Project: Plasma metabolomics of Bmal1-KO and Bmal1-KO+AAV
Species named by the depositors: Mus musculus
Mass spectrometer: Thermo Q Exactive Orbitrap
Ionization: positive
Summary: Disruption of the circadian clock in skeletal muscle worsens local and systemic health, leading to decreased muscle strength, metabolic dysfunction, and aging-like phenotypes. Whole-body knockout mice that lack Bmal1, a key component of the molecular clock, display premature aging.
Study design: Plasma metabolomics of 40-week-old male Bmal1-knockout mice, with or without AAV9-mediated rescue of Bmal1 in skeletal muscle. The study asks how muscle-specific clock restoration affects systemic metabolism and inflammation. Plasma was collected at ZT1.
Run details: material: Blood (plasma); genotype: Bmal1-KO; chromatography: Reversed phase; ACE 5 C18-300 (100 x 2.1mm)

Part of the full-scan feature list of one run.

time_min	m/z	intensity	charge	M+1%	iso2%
9.15	156.042	6.6e5	1	6	-
9.18	153.054	2.5e5	1	9	-
9.20	423.210	2.1e5	2	46	-
9.22	239.138	1.6e5	1	14	-
9.22	201.184	1.4e5	1	14	-
9.24	105.070	2.4e5	1	10	-
9.24	230.078	2.2e5	1	15	-
9.25	144.038	1.4e5	-	-	-
9.25	133.065	1.3e5	-	-	-
9.26	202.122	1.6e5	1	17	-
9.27	106.065	3.1e5	-	-	-
9.30	81.521	4.8e5	-	-	-
9.30	178.086	2.8e5	1	11	-
9.30	132.081	1.3e5	-	-	-
9.32	294.169	2.0e5	1	16	-
9.33	201.112	2.0e5	1	9	-
9.34	81.521	4.9e5	-	-	-
9.34	197.117	1.5e5	1	11	-
9.37	253.144	3.7e5	1	15	-
9.38	270.169	8.6e5	1	15	-
9.38	252.158	2.0e5	1	12	-
9.38	148.039	1.2e5	-	-	-
9.38	195.065	3.3e5	1	11	-
9.38	177.054	2.1e5	1	11	-
9.38	269.089	1.2e5	1	16	-
9.39	316.138	2.3e5	1	16	-
9.40	265.081	1.9e5	1	12	-
9.41	189.112	7.7e5	1	9	-
9.41	125.096	6.3e5	1	8	-
9.41	155.059	1.7e5	2	12	-
9.42	91.028	1.8e5	-	-	-
9.43	130.065	4.0e5	-	-	-
9.43	188.070	3.0e5	1	11	-
9.43	160.075	2.8e5	1	11	-
9.43	163.544	2.1e5	2	19	-
9.43	152.036	2.0e5	-	-	-
9.43	146.060	2.3e5	-	-	-
9.43	293.076	1.3e5	1	14	-
9.43	277.117	1.1e5	-	-	-
9.46	81.521	4.8e5	-	-	-
9.48	188.128	2.5e5	-	-	-
9.49	148.075	2.7e5	1	11	-
9.49	109.101	4.8e5	1	8	-
9.49	173.117	2.5e5	1	11	-
9.49	195.099	1.4e5	-	-	-
9.50	239.161	2.0e5	1	16	-
9.51	220.136	2.9e5	1	10	6
9.51	203.109	1.1e5	-	-	-
9.52	660.021	1.8e5	3	95	-
9.53	183.079	1.7e5	1	9	-
9.53	247.000	1.1e5	-	-	-
9.54	243.101	2.4e5	1	15	-
9.54	179.104	1.5e5	-	-	-
9.54	436.159	3.0e5	1	23	-
9.56	81.521	4.6e5	-	-	-
9.56	479.752	3.5e5	2	50	-
9.57	228.062	1.5e5	1	14	-
9.57	188.128	4.5e5	1	8	-
9.58	113.060	2.9e5	1	7	-
9.58	544.638	1.2e5	-	-	-
9.60	81.521	4.5e5	-	-	-
9.60	251.161	1.2e5	-	-	-
9.60	211.169	1.1e5	-	-	-
9.61	239.138	1.8e5	1	12	-
9.64	198.148	1.3e5	1	11	-
9.69	239.125	1.2e5	-	-	-
9.69	218.211	6.8e5	1	12	-
9.69	211.096	1.3e5	1	14	-
9.70	81.521	5.1e5	-	-	-
9.72	141.091	8.8e5	1	8	-
9.75	123.040	1.6e5	-	-	-
9.76	81.521	5.5e5	-	-	-
9.79	200.128	8.6e5	1	10	-
9.86	161.096	1.6e5	1	12	-
9.87	178.035	1.6e5	-	-	-
9.88	200.128	8.2e5	1	10	-
9.89	143.106	4.9e5	1	9	-
9.89	125.096	4.5e5	1	9	-
9.93	118.065	1.3e5	-	-	-
9.93	81.521	5.6e5	-	-	-
9.93	230.174	1.3e5	1	13	-
9.94	111.081	4.8e5	1	9	-
9.94	185.117	4.3e5	1	10	-
9.94	167.106	3.0e5	1	11	-
9.94	202.143	1.5e5	1	11	-
9.94	207.099	1.3e5	-	-	-
9.95	286.200	1.3e5	1	17	-
9.96	233.078	4.8e5	1	12	-
9.96	149.059	2.5e5	1	10	-
9.96	211.096	1.6e5	1	16	-
9.97	135.080	5.9e5	1	10	-
9.97	107.049	1.4e5	-	-	-
9.99	347.221	2.7e5	1	22	-
10.01	215.127	1.9e5	1	11	-
10.01	788.927	1.8e5	2	88	-
10.04	203.127	3.1e5	1	7	-
10.04	536.294	1.9e5	2	70	-
10.05	130.065	3.8e5	-	-	-
10.05	738.403	2.2e5	2	85	-
10.07	687.879	3.6e5	2	82	-
